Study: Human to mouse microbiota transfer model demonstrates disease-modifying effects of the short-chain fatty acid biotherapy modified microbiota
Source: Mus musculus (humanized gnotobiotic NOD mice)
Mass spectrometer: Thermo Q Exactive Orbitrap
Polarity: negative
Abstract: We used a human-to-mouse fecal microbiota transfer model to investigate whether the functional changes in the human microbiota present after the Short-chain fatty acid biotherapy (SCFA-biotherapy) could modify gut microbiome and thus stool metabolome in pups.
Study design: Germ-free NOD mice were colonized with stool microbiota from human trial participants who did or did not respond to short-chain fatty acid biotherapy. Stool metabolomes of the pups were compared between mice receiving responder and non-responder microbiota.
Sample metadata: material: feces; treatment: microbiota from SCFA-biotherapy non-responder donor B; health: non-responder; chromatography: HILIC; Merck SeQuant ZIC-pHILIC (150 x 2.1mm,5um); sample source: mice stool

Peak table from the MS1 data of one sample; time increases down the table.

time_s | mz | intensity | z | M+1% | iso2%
1642 | 220.1466 | 4.7e5 | - | - | -
1642 | 533.2526 | 4.3e5 | - | - | -
1643 | 94.9928 | 4.9e5 | - | - | -
1647 | 221.1545 | 2.1e6 | 1 | 15 | -
1647 | 235.1701 | 9.4e5 | - | - | -
1647 | 224.3403 | 7.0e5 | - | - | -
1647 | 94.9928 | 4.9e5 | - | - | -
1647 | 531.2549 | 4.2e5 | - | - | -
1647 | 199.6615 | 4.0e5 | - | - | -
1648 | 199.1701 | 1.8e6 | 1 | 16 | -
1648 | 292.1916 | 1.0e6 | 1 | 18 | -
1648 | 288.1563 | 4.8e5 | - | - | -
1648 | 276.1967 | 3.9e5 | - | - | -
1649 | 253.0098 | 2.5e6 | 2 | 27 | -
1649 | 187.9928 | 4.2e5 | - | - | -
1649 | 233.1545 | 4.1e5 | - | - | -
1649 | 257.2391 | 3.8e5 | - | - | -
1650 | 235.1212 | 1.8e6 | 1 | 17 | -
1650 | 204.3334 | 8.1e5 | 3 | 37 | -
1650 | 679.5019 | 6.1e5 | - | - | -
1650 | 224.0045 | 4.0e5 | - | - | -
1650 | 159.0845 | 3.2e5 | - | - | -
1651 | 495.3227 | 3.8e5 | - | - | -
1652 | 473.3103 | 5.3e5 | 1 | 34 | -
1652 | 381.2028 | 5.0e5 | - | - | -
1652 | 507.0265 | 3.2e5 | - | - | -
1652 | 205.1595 | 1.2e6 | - | - | -
1653 | 237.1241 | 7.1e5 | - | - | -
1653 | 250.9928 | 4.2e5 | - | - | -
1654 | 678.4987 | 2.2e6 | - | - | -
1654 | 741.5003 | 1.0e6 | - | - | -
1655 | 487.3052 | 2.8e6 | 1 | 27 | -
1656 | 265.1476 | 6.4e5 | 1 | 18 | -
1656 | 250.1446 | 4.7e5 | 1 | 19 | -
1657 | 228.2047 | 1.5e6 | - | - | -
1660 | 489.3028 | 1.0e6 | 1 | 28 | -
1664 | 761.4767 | 3.9e5 | - | - | -
1665 | 106.0409 | 1.1e6 | - | - | -
1680 | 537.2870 | 5.3e5 | 1 | 28 | -
1684 | 334.8959 | 3.4e5 | - | - | -
